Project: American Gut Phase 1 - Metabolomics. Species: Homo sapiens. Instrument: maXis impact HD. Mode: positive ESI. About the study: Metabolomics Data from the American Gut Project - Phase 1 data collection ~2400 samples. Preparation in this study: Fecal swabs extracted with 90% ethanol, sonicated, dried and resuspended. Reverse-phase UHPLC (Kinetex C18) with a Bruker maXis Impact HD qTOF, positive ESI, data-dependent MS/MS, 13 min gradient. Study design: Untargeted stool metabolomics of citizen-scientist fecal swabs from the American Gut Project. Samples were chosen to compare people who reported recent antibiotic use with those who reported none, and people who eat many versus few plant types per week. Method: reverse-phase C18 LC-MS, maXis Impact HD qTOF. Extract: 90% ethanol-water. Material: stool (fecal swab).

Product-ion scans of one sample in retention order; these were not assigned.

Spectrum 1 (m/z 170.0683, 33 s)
strong (>30%): 170.0687
medium (5-30%): 102.9490 104.0289 113.0338 118.0280 125.0837 130.9806 137.0137 144.1001 144.9619 145.0145 145.9722 148.0587 152.0935 167.0572

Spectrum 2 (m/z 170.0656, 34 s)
strong (>30%): 108.0731 113.0360 130.9677 148.0559 151.0944 163.0295 167.9770
medium (5-30%): 122.0373

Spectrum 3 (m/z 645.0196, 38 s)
strong (>30%): 645.0153
medium (5-30%): 270.9490 296.1994 397.3839 415.7624 422.1036 462.7690 469.0544 516.9987 530.9984 554.2249 563.0718 573.4432 598.8695 622.0349

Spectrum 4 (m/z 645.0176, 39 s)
strong (>30%): 115.0385 246.9137 267.0124 305.0468 314.9872 336.9948 351.9289 409.9802 416.8797 418.4565 452.9682 483.9108 524.0581 547.1313 579.7149 590.8593 593.6455 645.0188
medium (5-30%): 518.9938 636.3366

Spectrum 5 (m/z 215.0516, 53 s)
strong (>30%): 76.9454 84.9613 105.0693 137.0946 143.9985 149.9433 151.1466 169.0208 170.0817 182.0758 210.9240 210.9531 215.0548

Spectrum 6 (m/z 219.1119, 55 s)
strong (>30%): 130.9634 152.9687 154.9374 159.0069 184.0907 195.0192 196.9429 213.9403 217.0995
medium (5-30%): 149.0024 188.9749

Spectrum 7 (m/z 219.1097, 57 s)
strong (>30%): 217.1074 219.1078
medium (5-30%): 74.9304 90.0508 175.0267 175.1067 176.9855 194.9437 195.0141 196.0419 210.0184 212.9576

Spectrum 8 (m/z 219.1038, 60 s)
strong (>30%): 152.9718 217.1042
medium (5-30%): 90.0528 126.0447 137.0550 159.0138 160.0253 171.1305 172.1309 178.9242 212.9628

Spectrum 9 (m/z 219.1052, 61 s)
strong (>30%): 90.0596 194.9598 195.0194 217.1073
medium (5-30%): 131.0221 186.9266

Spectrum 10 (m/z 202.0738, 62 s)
strong (>30%): 86.0573 98.9780 130.0275 141.9287 153.0974 156.9860 157.9858 177.9592

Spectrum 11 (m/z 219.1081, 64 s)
strong (>30%): 217.1034 219.1095
medium (5-30%): 149.0095 196.9166 196.9784

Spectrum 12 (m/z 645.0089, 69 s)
strong (>30%): 161.0176 346.0003 403.9243 564.8481 582.0149 616.2869 645.0093
medium (5-30%): 392.8217 426.9991

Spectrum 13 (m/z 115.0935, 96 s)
strong (>30%): 74.9376 100.9440 115.0936
medium (5-30%): 79.0514 90.9469 97.0629

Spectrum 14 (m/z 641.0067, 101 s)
strong (>30%): 195.9090 274.0046 311.9515 314.9567 339.2204 359.9937 384.3726 390.4640 469.2229 496.7624 518.3600 537.9936 545.8412 547.8721 562.4484 582.0070 591.0862 597.9524 602.0328 603.0318 619.6479 622.0325 638.1305

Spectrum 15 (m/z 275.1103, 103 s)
strong (>30%): 275.1125
medium (5-30%): 84.9548 133.0058 145.1016 167.9208 192.9476 218.1197 231.0799 234.9569 238.0576 252.9632 259.1095
weak (<5%): 226.8789

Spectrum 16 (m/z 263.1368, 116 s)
strong (>30%): 261.1298
medium (5-30%): 263.1360
weak (<5%): 172.9566 201.9860 237.8753 246.7307 248.9545 261.0862

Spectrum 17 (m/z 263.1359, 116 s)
strong (>30%): 261.1295
medium (5-30%): 263.1343

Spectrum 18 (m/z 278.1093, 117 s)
strong (>30%): 276.1132
medium (5-30%): 107.0881 110.0055 158.1013 163.0261 183.9089 186.0932 207.0546 213.9229 219.1078 235.0215 259.1119 259.9218 260.8396 274.9806 276.0765 278.1124

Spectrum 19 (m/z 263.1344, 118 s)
strong (>30%): 261.1312
medium (5-30%): 263.1343

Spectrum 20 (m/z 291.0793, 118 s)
strong (>30%): 289.0897 291.0796
medium (5-30%): 121.9781 131.0460 134.9724 151.0330 163.0277 172.1385 176.9557 178.9758 178.9963 182.0401 195.0524 207.0537 221.0694 231.0831 241.0219 246.0975 250.1880 251.0761 263.0465 265.0944 270.9464 273.0651
weak (<5%): 122.0343 160.9526 213.0119 287.9589

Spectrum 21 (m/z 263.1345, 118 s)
strong (>30%): 261.1294 263.1353

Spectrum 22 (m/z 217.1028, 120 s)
strong (>30%): 217.1034
medium (5-30%): 80.9436 109.1013 154.1205 193.9892 207.1756
weak (<5%): 196.0060

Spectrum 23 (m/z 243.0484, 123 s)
strong (>30%): 91.0537 95.0086 169.8763 182.9193 197.1278 220.9414 225.0714 243.0452

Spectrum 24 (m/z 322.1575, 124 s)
strong (>30%): 303.1408 322.1543
medium (5-30%): 304.1421
weak (<5%): 206.9340 305.1449

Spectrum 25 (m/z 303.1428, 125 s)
strong (>30%): 303.1430
medium (5-30%): 130.9951 138.0110 184.9184 185.0715 199.1702 229.0401 237.0022 251.0266 258.1099 281.9107 297.0341 301.0540
weak (<5%): 244.8467 299.8722

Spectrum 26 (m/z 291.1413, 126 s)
strong (>30%): 259.1151 291.1423
medium (5-30%): 95.0592 102.9706 128.0207 151.0966 164.0958 166.0851 177.9769 196.9203 204.8886 230.0596 242.1049 246.1133 251.9327 260.1145 261.1267 267.0588 278.9937 284.9362 289.0896 289.1975
weak (<5%): 84.9582 180.1023 195.0515 210.9567 221.0222 265.0667

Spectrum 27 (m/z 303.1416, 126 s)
strong (>30%): 303.1399
medium (5-30%): 89.0615 129.1057 178.1607 181.1254 217.1066 219.0131 273.8333 282.9690 287.0044
weak (<5%): 167.0799 175.1186 182.9023 205.0251 225.8820 263.0099 267.1087 281.8826 287.0592 296.9092

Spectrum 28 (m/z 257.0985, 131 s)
strong (>30%): 257.0981
weak (<5%): 133.0984 134.0900 135.0782 151.1019 171.1721 172.1337 178.0730 184.9910 214.9262 221.0851 224.0489 238.0687 238.1235 239.1539 240.1495

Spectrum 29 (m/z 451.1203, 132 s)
strong (>30%): 451.1239
medium (5-30%): 203.0159 230.1230 237.0090 278.1327 309.1266 332.1796 341.0551 355.1439 371.1575 374.0580 402.8960 432.1810
weak (<5%): 156.9301 163.1092 195.1238 231.1112 243.1218 306.9420 322.0869 331.1652 370.1224 393.1052 448.0912 449.1437

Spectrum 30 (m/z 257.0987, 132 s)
strong (>30%): 257.0981
weak (<5%): 85.0828 86.1030 130.9980 133.9732 140.0698 147.0651 148.0775 161.0631 173.0794 214.9008 215.9240 227.0537

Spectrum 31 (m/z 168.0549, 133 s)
strong (>30%): 168.0547
medium (5-30%): 84.9595 116.9585 117.0406 120.9797 126.0432 133.0141 148.0567 151.0957 163.0323
weak (<5%): 125.9833 149.0686 150.0266 150.0546

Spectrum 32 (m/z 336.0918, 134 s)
strong (>30%): 115.0072 131.9871 177.0198 177.0397 177.9889 195.0527 221.0729 221.9605 222.0701 226.0912 247.0363 247.0866 248.0295 251.0798 252.0872 265.0943 277.0744 284.0757 289.8683 293.0633 310.9119 313.0547 317.1119 319.1779 334.1090 334.1665 336.0954
medium (5-30%): 196.0545

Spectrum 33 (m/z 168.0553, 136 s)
strong (>30%): 168.0548
medium (5-30%): 84.9579 139.0512 144.0052 146.0388 148.0574 162.0063
weak (<5%): 98.0588 105.0082 122.0603 124.0866 134.0144 138.9856 149.9734 163.0082

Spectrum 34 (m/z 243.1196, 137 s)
strong (>30%): 243.1207
medium (5-30%): 80.0481 99.0772 168.0533 171.0970 191.0256 202.0816 224.0469 224.1396

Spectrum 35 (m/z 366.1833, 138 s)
strong (>30%): 347.1716 366.1818
medium (5-30%): 113.1267 119.0861 166.0284 171.1352 173.1150 183.1093 208.9697 217.1073 261.0399 271.0313 291.1001 302.1139 334.0365 337.2077 345.0235 347.0638 347.1110 348.1649

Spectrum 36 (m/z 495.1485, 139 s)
strong (>30%): 495.1449
medium (5-30%): 89.0567 112.0439 133.1021 147.0911 219.0847 224.0704 234.9809 248.0782 273.1606 284.1159 284.9903 309.0625 334.9783 337.9315 347.1731 349.7165 375.2043 394.3829 400.0910 413.7298 433.1672 437.2004 438.9992 467.2578 474.7003 476.2206 479.2134

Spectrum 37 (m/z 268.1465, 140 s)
strong (>30%): 89.0584 133.0853 177.1120 239.1484
medium (5-30%): 87.0430 123.0845 136.0057 205.1078 240.1454 249.1362 251.0517
weak (<5%): 81.0688 137.0011 151.0868 161.0798 172.9531 177.0030 193.0090 195.1190 209.0197

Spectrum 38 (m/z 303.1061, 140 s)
strong (>30%): 303.1057
medium (5-30%): 215.0360 231.0818 239.0220 245.8948
weak (<5%): 98.0735 139.0098 151.1038 156.0485 175.0595 181.0129 231.0305 243.0347 255.0014 256.0421 259.0609 269.8724 297.0323 301.1106 301.2124

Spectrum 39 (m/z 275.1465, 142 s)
strong (>30%): 275.1456
medium (5-30%): 117.0671 134.0087 135.1124 147.1140 149.0482 155.1058 170.9738 171.1459 175.0320 197.1153 214.1093 215.0857 236.0792 257.1057 273.1369
weak (<5%): 217.0840

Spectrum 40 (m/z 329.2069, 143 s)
strong (>30%): 89.0590 133.0856 177.1118 327.2015
medium (5-30%): 134.0881 178.1159 221.1394 239.1468 283.1711
weak (<5%): 90.0617 195.1237 329.2061

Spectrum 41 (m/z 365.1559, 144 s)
strong (>30%): 363.1628
medium (5-30%): 305.1570 365.1591

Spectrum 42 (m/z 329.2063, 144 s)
strong (>30%): 89.0590 133.0851 177.1126 327.2013
medium (5-30%): 90.0613 134.0877 178.1162 221.1379 239.1480 283.1739
weak (<5%): 107.0700 329.2105

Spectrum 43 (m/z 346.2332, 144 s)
strong (>30%): 89.0588 133.0856 327.2011
medium (5-30%): 177.1123 328.2053
weak (<5%): 134.0892 221.1379 239.1482 283.1774 344.2296

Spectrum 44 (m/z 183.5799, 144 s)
strong (>30%): 159.9690 161.0650 181.0399
medium (5-30%): 97.9691 113.9634 115.9785 119.0011 126.0445 131.9744 135.0463 139.0553 141.9551 142.9991 150.0570 151.0514 163.0266 167.0190

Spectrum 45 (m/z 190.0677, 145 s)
strong (>30%): 190.0668
medium (5-30%): 126.0422 148.0565 161.0647 181.0356
weak (<5%): 86.9347 116.9360 119.0011 139.0490 145.0199 146.0409 152.0650 162.0696 162.9879 163.0097 168.0556 172.1263 177.0083 178.9990 182.0368 187.0280

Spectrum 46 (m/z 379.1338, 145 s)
strong (>30%): 377.1418 379.1313
medium (5-30%): 277.0939 319.1328
weak (<5%): 163.0304 233.0711

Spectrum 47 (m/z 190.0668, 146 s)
strong (>30%): 161.0637 190.0671
medium (5-30%): 120.0250 130.0861 139.0515 147.0862 148.0556 161.9489 162.0699 163.0233 180.9786

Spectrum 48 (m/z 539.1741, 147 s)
strong (>30%): 539.1735
medium (5-30%): 223.0947 265.1145 419.2196 438.2338 438.2670 461.1479 469.3842 537.1692
weak (<5%): 89.0577 121.0968 143.0578 147.0589 175.0470 193.0613 229.0553 253.0855 287.1422 288.1371 305.0207 306.1265 322.9770 349.0789 366.9966 387.0808 439.2276 521.2263 530.2642

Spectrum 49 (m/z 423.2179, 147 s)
strong (>30%): 423.2214
medium (5-30%): 182.1013 195.1293 228.1367 259.0673 275.0156 321.1500 342.0056 342.9089 347.1557 358.3859 405.1809 406.1748 421.1672 421.2139
weak (<5%): 158.9954 172.0628 214.9125 231.0614 270.0320 273.0925 322.1617 338.2193 420.2007 421.0282

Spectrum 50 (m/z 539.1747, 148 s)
strong (>30%): 539.1741
medium (5-30%): 393.2046 419.2319 439.2656 537.1529
weak (<5%): 124.9938 142.0587 195.0617 202.0882 269.8737 281.1767 293.0718 297.0496 323.0658 375.1609 420.2296 427.2269 437.2411 455.1753 472.5647 477.1123 488.3313 517.9357 521.2043 521.2831 523.2607 533.0953 536.1618

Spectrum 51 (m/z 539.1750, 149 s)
strong (>30%): 539.1771
medium (5-30%): 269.1713 368.0430 419.2225 421.2406 437.2438 439.2429 484.2566 537.2626
weak (<5%): 119.0730 133.9676 195.0909 203.1759 221.0254 367.1302 376.7325 388.9330 433.2161 435.2171 437.1995 440.2179 448.0009 455.0042 457.0066 521.2471 523.2367 529.7289 536.1819
